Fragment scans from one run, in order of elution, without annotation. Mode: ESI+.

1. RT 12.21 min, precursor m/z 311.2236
mz,intensity
208.984,11
209.991,14
210.998,6
223.000,19
237.014,7
251.031,10
265.083,6
293.077,100
294.080,16
295.073,7

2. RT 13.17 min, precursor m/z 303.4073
mz,intensity
303.232,100

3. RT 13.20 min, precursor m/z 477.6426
mz,intensity
175.150,4
303.232,39
304.235,12
432.311,100
433.314,31
434.315,5
454.291,6

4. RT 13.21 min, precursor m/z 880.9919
mz,intensity
303.232,52
304.235,9
432.310,24
433.313,7
451.284,12
451.786,6
454.293,100
455.295,14

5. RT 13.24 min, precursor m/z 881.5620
mz,intensity
303.232,28
304.235,9
432.311,27
433.314,8
451.284,5
454.293,100
455.295,17
863.614,5

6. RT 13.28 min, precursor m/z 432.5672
mz,intensity
147.118,10
156.104,8
161.134,6
173.135,6
175.149,15
187.150,7
189.159,5
233.151,4
285.220,5
303.231,100
304.234,17
305.238,5

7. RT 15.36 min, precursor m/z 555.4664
mz,intensity
555.466,100

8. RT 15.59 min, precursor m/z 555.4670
mz,intensity
351.280,19
352.281,3
555.466,100

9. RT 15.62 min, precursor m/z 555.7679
mz,intensity
205.195,6
351.279,100
352.283,23
353.288,4

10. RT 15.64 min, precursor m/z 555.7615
mz,intensity
351.279,100
352.283,27

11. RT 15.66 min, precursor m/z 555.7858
mz,intensity
282.278,4
351.280,100
352.282,22

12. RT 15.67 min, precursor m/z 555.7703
mz,intensity
282.281,6
351.279,100
352.282,25

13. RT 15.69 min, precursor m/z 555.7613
mz,intensity
205.197,4
282.279,8
351.279,100
352.282,25
353.286,6

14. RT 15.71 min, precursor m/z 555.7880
mz,intensity
205.192,5
351.280,100
352.281,24

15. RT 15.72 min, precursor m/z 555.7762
mz,intensity
351.279,100
352.282,34

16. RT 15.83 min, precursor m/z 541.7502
mz,intensity
200.131,11
337.264,100
338.269,11

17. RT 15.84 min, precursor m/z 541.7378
mz,intensity
200.130,13
337.264,100
338.265,22
339.272,4
393.236,4

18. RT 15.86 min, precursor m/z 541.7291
mz,intensity
199.123,6
200.132,14
313.274,6
337.264,100
338.266,21
353.265,7
525.385,5

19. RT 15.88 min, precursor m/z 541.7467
mz,intensity
200.131,8
205.196,7
313.273,15
331.283,6
337.264,100
338.267,18
353.267,13
359.244,10
515.882,7
523.884,6
524.382,19
525.382,6

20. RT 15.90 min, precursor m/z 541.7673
mz,intensity
200.132,15
313.274,23
314.275,10
331.284,16
337.264,100
338.265,24
353.270,10
359.241,15
360.242,7
515.393,9
515.904,8
525.381,16
525.879,13

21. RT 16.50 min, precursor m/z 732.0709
mz,intensity
266.247,9
287.273,8
292.263,10
304.299,41
305.302,12
344.296,5
362.305,24
363.307,9
552.514,20
553.516,8
559.509,6
570.523,43
571.527,32
572.533,7
588.534,100
589.537,54
590.541,17
591.498,13
668.497,7
711.542,8
729.549,7
730.557,7

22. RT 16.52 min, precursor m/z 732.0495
mz,intensity
287.272,7
292.264,9
304.300,37
305.303,10
344.294,6
362.305,25
363.309,8
552.511,22
553.516,14
559.509,4
570.523,43
571.526,29
572.531,7
588.534,100
589.536,58
590.540,12
591.498,9
591.543,5
592.499,7
711.542,6
712.545,5
729.554,8

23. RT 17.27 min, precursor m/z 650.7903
mz,intensity
268.264,9
285.280,4
509.491,100
510.496,34
511.498,10
636.531,4

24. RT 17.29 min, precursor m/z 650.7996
mz,intensity
268.263,9
383.255,5
509.492,100
510.494,44
511.500,14

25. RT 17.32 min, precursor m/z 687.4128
mz,intensity
173.022,8
205.198,6
279.270,8
280.271,5
305.284,9
306.279,5
395.255,21
547.507,100
548.510,32
549.513,8
636.529,8
643.501,13
644.500,5
650.510,20
660.531,10
661.536,6

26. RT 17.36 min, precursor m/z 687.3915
mz,intensity
163.146,7
249.256,12
279.273,5
305.282,18
306.280,11
395.257,21
396.255,6
509.493,17
510.496,9
547.507,100
548.511,33
549.516,8
643.504,15

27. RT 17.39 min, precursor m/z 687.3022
mz,intensity
193.197,9
261.259,5
279.271,6
298.275,6
305.283,14
306.280,14
383.254,10
395.255,29
396.258,6
509.494,28
510.493,7
547.506,100
548.511,42
549.515,9
643.504,15
644.504,9

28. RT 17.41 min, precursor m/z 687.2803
mz,intensity
173.021,6
247.243,7
249.258,10
261.262,4
279.269,9
288.275,5
305.283,13
306.282,6
307.298,8
383.255,5
395.255,37
396.257,7
426.299,4
509.491,25
510.495,7
545.525,5
547.508,100
548.510,28
549.515,7
643.504,16
644.508,7

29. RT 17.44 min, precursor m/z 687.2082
mz,intensity
173.020,6
221.224,4
247.240,5
249.257,9
279.269,6
305.283,15
306.283,7
307.299,4
323.293,6
395.253,27
396.260,6
426.300,6
509.492,23
510.496,8
547.507,100
548.511,32
549.515,9
643.504,18
644.513,5

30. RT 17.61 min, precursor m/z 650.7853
mz,intensity
268.264,8
426.293,5
509.491,100
510.495,44
511.497,13

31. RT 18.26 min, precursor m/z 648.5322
mz,intensity
268.263,11
269.282,14
383.261,12
384.258,5
509.492,100
510.495,35
605.489,19
606.491,6
622.516,6
623.511,7
648.531,9

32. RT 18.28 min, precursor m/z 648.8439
mz,intensity
211.242,8
268.265,9
269.284,13
270.288,5
279.267,6
285.278,6
383.251,9
395.250,5
507.470,5
509.492,100
510.494,32
511.500,5
605.489,14
606.494,8
622.513,12
636.527,10

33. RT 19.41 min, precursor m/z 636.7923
mz,intensity
211.241,10
241.251,9
242.255,6
269.284,100
270.287,22
285.277,30
286.281,15
311.293,6
365.245,11
366.249,6
383.255,26
495.512,8
593.488,56
594.492,25
595.493,6
622.512,5

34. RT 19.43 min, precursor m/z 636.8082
mz,intensity
211.242,6
227.238,4
241.252,6
269.283,100
270.286,27
285.278,27
286.282,7
365.245,7
383.254,21
384.260,6
495.510,10
593.488,62
594.491,24
595.497,4

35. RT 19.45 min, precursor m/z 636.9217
mz,intensity
211.244,4
227.236,5
241.252,4
269.284,100
270.287,26
285.278,29
286.281,5
365.245,9
383.255,28
384.259,5
495.512,9
496.512,5
593.488,51
594.493,21
595.495,10
623.517,5

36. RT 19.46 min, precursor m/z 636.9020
mz,intensity
211.242,11
227.236,6
241.252,6
269.283,100
270.287,20
285.278,27
286.282,7
365.243,9
366.249,5
383.255,26
384.255,7
495.514,9
496.517,6
593.489,63
594.492,32
595.493,6
622.510,5

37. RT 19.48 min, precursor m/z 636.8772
mz,intensity
180.041,4
211.243,5
241.250,7
267.269,5
269.283,100
270.286,19
285.278,25
286.281,9
365.243,6
366.247,4
383.254,18
495.512,10
593.489,49
594.492,24
595.493,7

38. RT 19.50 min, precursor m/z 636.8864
mz,intensity
180.042,4
211.242,8
269.284,100
270.286,23
285.279,33
286.283,10
287.291,4
365.245,7
383.254,25
384.261,6
495.514,10
496.514,5
593.488,60
594.493,32
595.496,8

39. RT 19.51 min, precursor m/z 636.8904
mz,intensity
180.041,5
211.242,12
241.253,5
269.284,100
270.288,22
285.278,38
286.282,5
365.243,12
383.254,24
384.259,5
495.511,8
496.517,5
593.489,77
594.491,23
595.492,5

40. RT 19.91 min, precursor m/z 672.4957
mz,intensity
262.258,5
383.253,6
531.476,100
532.477,47
631.433,6
636.532,33
637.534,16
648.529,6
658.509,6
672.490,6

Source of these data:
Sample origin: Sorangium cellulosum
MS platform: maXis 4G
Strain: So ce38
Method: SPL-MS2
Extract: culture extract
Medium: M medium
Title: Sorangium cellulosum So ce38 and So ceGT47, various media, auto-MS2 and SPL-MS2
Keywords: myxobacteria, Sorangium cellulosum, SPL-MS2
MassIVE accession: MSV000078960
